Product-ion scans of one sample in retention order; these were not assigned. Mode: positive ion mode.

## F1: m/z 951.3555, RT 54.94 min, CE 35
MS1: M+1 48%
271.1133	29
313.1925	2
349.0413	2
433.1825	8
475.0128	1
501.2383	1
519.1644	100
667.5134	2
685.4485	7
703.3086	7
915.3551	3
933.2647	12

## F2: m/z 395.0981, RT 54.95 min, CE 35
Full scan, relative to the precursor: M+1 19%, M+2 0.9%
119.0276	5
126.9538	3
146.9718	100
147.9532	6
164.9851	4
212.9127	1
230.9865	2
291.1101	11
292.1902	1
377.1581	12
378.1662	2

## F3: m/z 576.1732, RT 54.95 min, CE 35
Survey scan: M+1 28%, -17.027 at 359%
207.0843	1
255.0492	1
265.2320	1
358.9839	3
395.1689	100
396.1717	8
459.4531	1
495.0800	1
520.0546	1
533.4390	1
544.4874	2
557.8246	6
558.6408	80
559.4890	4

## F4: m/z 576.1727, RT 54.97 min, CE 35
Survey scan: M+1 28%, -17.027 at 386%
255.1545	1
395.1669	100
557.6387	9
558.6466	70

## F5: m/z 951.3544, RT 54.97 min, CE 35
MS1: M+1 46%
271.1544	37
313.2131	3
349.2526	2
397.0807	2
433.2032	8
475.2198	1
501.2752	1
519.1621	100
667.4209	3
685.4816	7
703.3490	8
933.3804	12

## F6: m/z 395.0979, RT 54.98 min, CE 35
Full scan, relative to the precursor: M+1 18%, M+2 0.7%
119.0297	5
127.0434	3
146.9305	100
147.9449	8
164.9251	3
212.9836	2
230.9856	2
291.1160	11
292.2163	2
377.1625	12
378.2300	2

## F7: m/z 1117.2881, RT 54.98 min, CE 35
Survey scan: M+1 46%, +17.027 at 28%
402.2135	15
454.3528	17
617.1125	100
664.3795	22
705.5301	59
752.8697	25
1098.7657	22
1099.7461	47

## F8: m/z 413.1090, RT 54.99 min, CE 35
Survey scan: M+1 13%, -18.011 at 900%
205.1660	13
221.2155	8
230.2473	7
268.2499	6
298.2010	73
306.2920	6
323.8237	7
352.1798	6
358.2501	4
360.3393	7
366.2545	13
369.4327	6
371.2034	14
373.2825	6
377.7036	6
383.0167	7
394.3538	100
395.3767	15

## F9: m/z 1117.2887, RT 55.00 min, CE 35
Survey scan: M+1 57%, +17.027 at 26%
571.3374	33
617.3069	100
730.6743	35
798.5860	28
801.2232	46
932.9314	48
952.4814	25
1073.3877	23

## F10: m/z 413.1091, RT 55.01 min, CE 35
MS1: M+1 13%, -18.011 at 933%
125.8759	8
130.9672	7
145.0598	7
157.1910	15
158.0693	8
205.0409	14
233.2528	6
283.8421	7
298.3250	52
339.9097	11
350.3443	5
351.3282	9
379.4044	13
384.7597	10
394.3702	100
395.1984	15
397.3081	13
403.8025	15

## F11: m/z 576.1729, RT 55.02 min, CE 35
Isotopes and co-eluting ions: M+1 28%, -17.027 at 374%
359.0699	2
371.1185	1
393.4004	3
395.1434	100
396.1213	7
407.2617	2
453.4520	1
478.1722	2
500.7239	1
515.4461	1
533.4958	2
541.1830	3
557.6309	6
558.6365	75
559.7837	3

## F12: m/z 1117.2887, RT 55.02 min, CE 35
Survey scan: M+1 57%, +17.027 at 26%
493.4948	19
544.0671	27
557.1210	34
617.3317	100
1082.9014	30
1101.3461	29

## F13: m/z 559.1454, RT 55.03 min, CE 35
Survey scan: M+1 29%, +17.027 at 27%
244.0775	7
303.0188	15
311.1403	8
325.3372	8
363.0515	8
395.0878	85
431.8340	8
470.4144	9
487.1425	11
494.3565	9
522.7065	8
527.0469	7
535.1644	17
539.1376	9
540.0377	13
542.1022	31
543.2996	100
546.6183	7

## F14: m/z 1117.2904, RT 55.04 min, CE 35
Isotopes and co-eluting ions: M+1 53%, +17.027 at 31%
585.3898	53
599.4343	68
617.1791	85
710.3116	49
745.4930	63
1037.4951	100
1098.2290	43

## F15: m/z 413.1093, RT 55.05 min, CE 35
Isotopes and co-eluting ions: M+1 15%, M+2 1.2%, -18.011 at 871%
221.8715	7
273.1468	9
298.2891	94
325.2733	9
342.3761	11
343.1747	8
348.1872	7
353.3349	11
369.3392	10
371.1823	12
375.9815	9
385.1527	20
386.0392	8
386.8621	15
394.3628	100
395.2964	23
403.8397	8
404.4606	16

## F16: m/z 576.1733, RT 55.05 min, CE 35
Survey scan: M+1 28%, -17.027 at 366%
358.6759	1
395.1190	100
396.1147	3
513.4573	2
540.4308	2
558.0455	19
558.7459	62
559.6622	4

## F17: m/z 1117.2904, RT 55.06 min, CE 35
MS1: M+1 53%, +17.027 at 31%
559.3701	39
586.3206	25
617.2097	100
770.3821	12
822.1560	17
877.5208	24
955.0239	33
985.4518	14
1051.3492	9
1100.5471	15

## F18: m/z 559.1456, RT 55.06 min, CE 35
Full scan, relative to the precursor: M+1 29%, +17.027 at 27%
204.9198	15
240.2074	33
265.1971	17
309.3335	13
337.2219	14
351.2684	23
395.1358	100
396.3849	20
397.1436	38
440.5072	17
467.2173	14
493.7335	16
497.2737	36
500.9085	17
524.6920	29
542.5201	61
543.4191	38
548.5862	42

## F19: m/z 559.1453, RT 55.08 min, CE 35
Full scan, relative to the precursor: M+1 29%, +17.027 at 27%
241.0753	13
253.1660	11
331.0135	17
380.0577	14
395.2230	100
397.1531	34
423.4503	20
431.5118	12
480.5683	16
487.0861	14
496.8253	13
500.4885	12
514.3156	21
517.3178	23
527.4939	11
542.4316	60
543.2983	59
550.9601	12

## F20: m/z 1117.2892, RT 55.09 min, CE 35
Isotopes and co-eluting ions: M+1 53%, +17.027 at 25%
311.7812	32
559.4949	47
599.3303	39
600.3757	47
617.2520	67
813.7574	38
833.1903	64
1081.6289	100
1100.5160	26

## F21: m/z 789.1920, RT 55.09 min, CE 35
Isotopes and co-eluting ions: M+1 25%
231.0539	21
255.1101	6
273.1529	11
339.0731	12
359.2352	7
377.2495	18
395.1542	100
424.6783	6
425.2963	22
541.2369	13
589.2426	6
607.1823	40
625.0997	24
685.2922	31
702.9481	7
727.2101	42
753.1331	64
771.0204	33

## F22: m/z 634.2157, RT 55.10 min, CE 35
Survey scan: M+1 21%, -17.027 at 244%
270.8887	5
291.2039	8
395.3155	4
453.0500	56
454.2058	5
476.0538	6
487.4050	4
508.0920	3
551.9358	5
571.4191	5
583.1993	4
590.4437	4
601.2178	9
602.4755	9
606.2136	3
614.7678	4
615.4561	39
616.3807	100

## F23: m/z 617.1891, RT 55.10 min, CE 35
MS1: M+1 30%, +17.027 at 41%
271.1372	5
274.0059	5
285.2298	8
299.3441	5
315.2600	17
386.2173	7
441.3908	4
452.8463	6
453.4700	17
454.2631	6
471.4470	100
489.1897	8
573.2772	12
574.5596	5
582.1257	12
590.3731	5
599.3827	48
600.2903	35

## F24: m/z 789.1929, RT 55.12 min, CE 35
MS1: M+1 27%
230.9977	17
273.1381	7
291.2143	7
339.0989	8
359.0126	5
377.1197	19
395.1282	100
425.0808	17
541.0942	13
607.1607	37
625.2444	16
685.2410	20
703.0116	6
726.7760	5
727.4089	20
753.0848	53
770.1080	9
771.1182	40

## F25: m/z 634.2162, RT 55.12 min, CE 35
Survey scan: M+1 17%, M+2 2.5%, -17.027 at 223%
271.0249	5
291.0352	6
313.2664	5
331.2978	4
450.4978	6
452.1509	4
452.9827	57
476.3179	11
569.6048	4
587.5118	4
589.4488	11
590.4926	6
597.3797	5
600.8006	6
601.5035	16
606.6353	8
615.4263	72
616.6317	100

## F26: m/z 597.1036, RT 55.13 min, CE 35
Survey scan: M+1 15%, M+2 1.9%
302.2441	4
313.3175	1
319.2436	1
389.1058	8
413.2866	1
421.4360	1
433.1961	32
462.2682	2
464.1486	3
501.2767	2
502.1164	2
511.2006	15
528.5490	1
530.7167	1
553.2305	100
578.4695	6
579.4067	4
587.5078	2

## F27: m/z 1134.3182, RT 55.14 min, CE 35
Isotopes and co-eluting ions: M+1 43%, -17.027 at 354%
407.4201	65
602.8688	33
846.5082	39
924.6973	46
957.3303	49
976.4308	51
1003.3610	36
1088.8992	29
1102.8414	39
1104.4547	100
1116.1829	39

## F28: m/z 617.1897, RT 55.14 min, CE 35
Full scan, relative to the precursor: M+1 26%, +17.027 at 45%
274.2225	4
285.0808	4
299.1829	12
315.0782	9
316.1588	2
386.1294	3
436.3873	8
440.4745	2
453.4379	17
464.0965	3
471.3878	100
542.0875	3
573.3077	9
574.3592	3
582.1080	3
589.3399	5
599.2749	27
600.3260	30

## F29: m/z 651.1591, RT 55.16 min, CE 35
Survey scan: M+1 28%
271.0679	100
403.2737	3
433.1296	6
475.2516	3
501.1572	1
519.1406	65
565.1633	6
633.1180	2

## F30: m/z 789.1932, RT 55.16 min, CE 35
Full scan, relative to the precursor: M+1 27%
231.0594	14
273.0560	11
359.0253	7
377.1504	10
395.1462	100
425.1475	25
437.1247	5
541.1412	16
589.1531	4
606.5960	9
607.2569	22
625.1564	16
685.3111	20
727.2456	33
753.1813	66
763.2789	5
770.6474	18
771.2997	23

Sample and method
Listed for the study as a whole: Petroselinum crispum, blank sample
Instrument: LTQ-FT (Thermo Fisher Scientific)
Sample: organism: Petroselinum crispum; treatment: cultivation shelf grown; cultivar: Paramount
Data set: LC-MS analysis of parsley
Accession: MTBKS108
